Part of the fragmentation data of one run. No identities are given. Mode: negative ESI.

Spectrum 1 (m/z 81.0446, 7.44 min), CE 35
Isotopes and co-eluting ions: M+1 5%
64.0181 4
65.0133 18
81.0446 100

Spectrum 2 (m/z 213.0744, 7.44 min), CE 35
63.9612 10
64.9691 21
65.9684 2
66.9648 1
92.0494 3
93.0527 4
94.0367 1
136.0428 2
137.0463 2
141.0006 4
142.0042 5
146.0967 1
147.0999 8
148.1125 2
149.1155 12
156.0116 2
157.0153 2
213.0780 100

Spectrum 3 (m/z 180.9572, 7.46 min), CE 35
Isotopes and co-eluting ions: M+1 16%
61.9872 6
74.9926 100
75.9936 2
78.9177 2
78.9579 2
80.9156 6
95.9750 3
140.9647 44
153.0191 2
158.9753 16
180.9576 4

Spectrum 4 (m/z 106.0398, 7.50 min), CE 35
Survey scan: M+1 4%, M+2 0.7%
59.9953 4
64.0181 11
65.0133 15
79.0291 1
106.0399 100

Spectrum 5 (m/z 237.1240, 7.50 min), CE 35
61.9871 2
75.0151 1
150.0275 2
157.0125 1
183.0661 1
183.8817 1
193.1340 7
194.0177 1
195.0666 1
196.0602 1
210.0778 2
228.8681 1
237.1242 100

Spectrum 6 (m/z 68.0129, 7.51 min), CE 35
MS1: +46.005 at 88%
50.0024 37
53.0762 1
65.9973 3
68.0130 100

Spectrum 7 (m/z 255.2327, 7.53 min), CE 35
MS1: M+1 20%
190.0075 1
255.2330 100

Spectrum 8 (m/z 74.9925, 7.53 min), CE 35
59.9661 2
72.1059 1
74.9926 100

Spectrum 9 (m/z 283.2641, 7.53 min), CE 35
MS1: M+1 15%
130.0863 1
283.2643 100

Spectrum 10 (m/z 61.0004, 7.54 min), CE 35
60.9919 100

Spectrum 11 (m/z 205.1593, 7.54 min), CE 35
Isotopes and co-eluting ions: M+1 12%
56.9946 4
59.9840 1
61.9872 2
107.0353 1
125.8986 1
166.0537 4
184.0035 1
189.1277 1
205.1594 100

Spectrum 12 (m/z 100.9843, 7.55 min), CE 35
56.9946 52
57.0333 12
58.0286 16
61.9872 16
74.9926 100

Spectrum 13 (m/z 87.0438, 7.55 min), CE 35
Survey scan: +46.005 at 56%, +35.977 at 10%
55.8811 3
63.1382 4
68.4419 4
71.2197 3
71.3859 4
71.4595 4
72.3755 3
74.0660 3
74.4867 3
74.5213 3
77.2072 3
81.4159 4
87.0439 100

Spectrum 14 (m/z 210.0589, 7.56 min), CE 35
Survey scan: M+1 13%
61.9871 5
63.9612 16
64.9691 15
65.0133 2
92.0493 7
93.0332 1
103.9189 2
109.9851 1
141.0006 72
142.0401 1
143.0483 1
146.0965 3
151.1809 1
156.0116 56
156.0558 6
182.8184 1
183.0671 9
210.0590 100

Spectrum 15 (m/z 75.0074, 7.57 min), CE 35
59.9661 21
75.0075 100

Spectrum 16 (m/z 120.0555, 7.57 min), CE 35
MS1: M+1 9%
61.9872 7
65.0133 2
65.9973 2
79.0289 4
93.0084 1
95.9058 1
120.0556 100

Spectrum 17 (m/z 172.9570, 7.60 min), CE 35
65.0133 5
67.0290 3
74.9924 4
76.9689 2
81.0445 2
90.9702 9
91.0290 4
94.9793 3
105.0448 2
106.0399 2
119.0240 3
132.0557 10
132.9834 8
146.0350 5
146.0714 2
150.0277 3
154.9465 100
172.9572 43

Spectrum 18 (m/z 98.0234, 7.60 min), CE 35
84.9176 4
98.0236 100

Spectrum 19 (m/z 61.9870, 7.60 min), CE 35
61.9871 100
61.9951 14

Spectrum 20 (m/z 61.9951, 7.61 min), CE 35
61.9871 100
61.9951 14

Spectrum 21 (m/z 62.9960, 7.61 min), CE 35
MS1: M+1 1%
60.9919 1
62.9961 100

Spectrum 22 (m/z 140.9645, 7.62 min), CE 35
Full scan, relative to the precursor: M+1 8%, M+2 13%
63.0797 1
63.9612 10
74.9926 100
77.8879 2
80.9641 4
85.0924 2
93.0335 2
99.0554 4
114.0085 3

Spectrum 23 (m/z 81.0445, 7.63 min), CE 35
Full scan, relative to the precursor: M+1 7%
64.0181 5
65.0133 19
81.0446 100

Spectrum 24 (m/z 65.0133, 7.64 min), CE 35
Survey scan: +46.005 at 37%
64.0055 2
64.9690 1
65.0133 100

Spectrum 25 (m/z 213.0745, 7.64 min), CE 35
63.9612 10
64.9691 21
65.9684 2
66.9648 1
92.0494 3
93.0527 3
136.0428 3
137.0463 1
141.0006 4
142.0042 5
146.0965 1
147.1000 7
148.1123 1
149.1156 12
156.0117 2
157.0152 2
213.0781 100

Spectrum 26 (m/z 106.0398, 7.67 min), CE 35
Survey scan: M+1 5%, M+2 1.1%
59.9953 5
64.0181 11
65.0133 14
103.9189 1
106.0399 100

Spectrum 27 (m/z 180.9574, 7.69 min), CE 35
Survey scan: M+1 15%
57.8923 1
61.9871 4
68.9377 1
74.9926 100
75.9933 2
78.9578 2
80.9155 6
95.9749 5
140.9646 43
153.0185 2
154.0404 1
158.9754 17
180.9572 4

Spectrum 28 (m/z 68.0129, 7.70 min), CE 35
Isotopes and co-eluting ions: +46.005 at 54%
50.0024 35
65.9973 3
68.0130 100

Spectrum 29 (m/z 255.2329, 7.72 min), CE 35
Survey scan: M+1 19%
254.9193 1
255.2329 100

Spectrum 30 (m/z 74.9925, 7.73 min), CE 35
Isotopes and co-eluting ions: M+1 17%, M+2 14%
59.9661 2
74.9926 100

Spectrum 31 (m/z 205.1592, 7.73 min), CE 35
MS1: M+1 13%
56.9946 3
59.9840 1
61.9872 2
107.0352 1
125.8991 1
166.0536 3
205.1593 100

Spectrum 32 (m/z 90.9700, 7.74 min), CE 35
50.0024 30
56.0129 1
59.0126 2
59.9661 3
64.0056 1
64.0181 8
65.0133 3
74.9896 26
75.9610 4
90.9702 100

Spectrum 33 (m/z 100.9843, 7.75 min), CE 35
56.9945 39
58.0286 37
60.9919 26
61.9871 16
74.9927 100

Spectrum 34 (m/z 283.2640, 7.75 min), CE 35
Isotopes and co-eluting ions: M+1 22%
219.1414 1
283.2642 100

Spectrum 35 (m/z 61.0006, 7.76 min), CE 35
60.9919 100

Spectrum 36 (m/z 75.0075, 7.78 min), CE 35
59.9661 100

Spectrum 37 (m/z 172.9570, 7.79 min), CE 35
65.0132 3
67.0290 2
74.9925 6
76.9688 3
90.9701 8
91.0289 3
94.9793 2
106.0400 2
119.0238 2
130.0399 1
131.0353 2
132.0557 7
132.9833 9
146.0352 2
146.0713 2
154.9465 100
155.9459 2
172.9572 39

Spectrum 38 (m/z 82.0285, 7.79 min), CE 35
64.0181 6
65.9973 12
66.0085 7
77.9545 2
82.0286 100

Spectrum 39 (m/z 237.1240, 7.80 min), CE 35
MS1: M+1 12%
76.9484 1
128.1158 1
147.8407 1
150.1278 1
158.1896 1
193.1340 6
207.0833 1
230.2049 1
237.1242 100

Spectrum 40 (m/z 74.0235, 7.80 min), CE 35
57.9922 3
74.0236 100

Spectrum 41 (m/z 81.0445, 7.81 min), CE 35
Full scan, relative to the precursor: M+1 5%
57.0049 1
64.0181 6
65.0133 17
81.0446 100

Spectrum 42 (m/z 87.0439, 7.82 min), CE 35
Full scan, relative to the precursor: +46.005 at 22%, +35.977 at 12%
57.4108 3
68.5319 4
69.4186 3
74.5478 4
87.0440 100

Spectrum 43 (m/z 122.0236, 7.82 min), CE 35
67.0290 22
78.1068 14
79.0162 20
79.0289 20
81.0445 26
94.0285 20
103.9176 15
122.0236 100

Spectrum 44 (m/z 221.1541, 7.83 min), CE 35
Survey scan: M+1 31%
72.9684 1
97.8987 1
99.0840 1
109.9796 1
114.9368 2
123.9011 3
142.9518 1
180.9483 1
207.1386 2
217.1726 1
221.1544 100

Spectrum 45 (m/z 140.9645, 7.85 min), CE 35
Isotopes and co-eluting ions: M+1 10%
63.9612 13
74.9926 100
77.9359 2
78.0011 2
110.0189 2
122.9745 3
140.9642 3

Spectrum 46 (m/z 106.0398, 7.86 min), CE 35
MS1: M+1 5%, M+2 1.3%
59.9953 5
64.0181 11
65.0133 14
79.0290 1
103.9190 1
106.0399 100

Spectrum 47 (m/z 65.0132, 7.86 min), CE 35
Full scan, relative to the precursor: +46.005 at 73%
64.0055 2
64.9690 1
64.9885 1
65.0133 100

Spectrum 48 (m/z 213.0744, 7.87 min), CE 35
63.9613 9
64.9691 20
65.9571 1
65.9685 2
66.9649 1
92.0494 3
93.0527 3
136.0429 2
137.0466 2
141.0006 3
142.0043 5
146.0970 1
147.0999 7
148.1124 1
149.1156 11
156.0117 1
157.0155 2
213.0781 100

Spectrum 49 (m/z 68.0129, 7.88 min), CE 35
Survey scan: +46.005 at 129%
50.0024 32
52.0440 1
57.7992 1
58.9465 1
65.9973 3
66.3829 1
68.0130 100

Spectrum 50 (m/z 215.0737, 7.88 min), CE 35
65.9570 11
66.9649 24
92.0492 3
93.0528 4
138.0385 4
139.0420 2
142.9962 3
143.9998 5
144.0081 6
147.0999 9
148.9608 4
149.1155 16
158.0075 2
159.0110 2
171.0191 1
172.0031 1
174.9405 1
215.0737 100

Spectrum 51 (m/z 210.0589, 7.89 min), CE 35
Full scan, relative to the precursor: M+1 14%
61.9871 11
63.9613 14
64.9691 13
77.9700 1
79.9561 3
91.0416 2
92.0494 7
94.9796 2
124.9904 93
134.0271 2
141.0006 66
144.0810 2
146.0969 1
156.0117 54
156.0559 2
183.0668 3
197.9564 1
210.0591 100

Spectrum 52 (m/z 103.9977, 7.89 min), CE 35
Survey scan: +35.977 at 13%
60.0079 100
64.9715 22
94.0647 26
98.0207 29

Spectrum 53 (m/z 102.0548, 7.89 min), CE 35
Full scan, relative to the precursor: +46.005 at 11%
61.9872 31
73.0283 63
102.0549 100

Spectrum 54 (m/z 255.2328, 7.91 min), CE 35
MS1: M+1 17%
218.5297 1
255.2329 100

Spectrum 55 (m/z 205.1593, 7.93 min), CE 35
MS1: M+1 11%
56.9946 2
61.9871 1
107.0353 1
125.8991 1
152.9706 1
164.9705 6
165.9719 1
166.0535 3
189.1279 1
192.9633 1
205.1593 100

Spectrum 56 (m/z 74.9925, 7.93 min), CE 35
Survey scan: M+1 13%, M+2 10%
59.9661 2
74.9926 100

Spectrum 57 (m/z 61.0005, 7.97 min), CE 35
60.9919 100

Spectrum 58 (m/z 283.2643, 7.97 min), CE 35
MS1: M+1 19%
61.9871 1
220.0479 1
283.2644 100

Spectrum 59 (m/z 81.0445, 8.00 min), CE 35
64.0181 5
65.0133 16
77.9756 1
81.0446 100

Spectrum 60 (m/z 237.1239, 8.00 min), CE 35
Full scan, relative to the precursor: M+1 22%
85.9345 1
106.0398 1
124.1585 1
193.1340 6
196.9207 3
210.0777 1
232.8282 1
237.1243 100

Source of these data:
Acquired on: Q Exactive
Material: standard mix of compounds in water
Run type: standard
Method: HILIC negative mode DDA
This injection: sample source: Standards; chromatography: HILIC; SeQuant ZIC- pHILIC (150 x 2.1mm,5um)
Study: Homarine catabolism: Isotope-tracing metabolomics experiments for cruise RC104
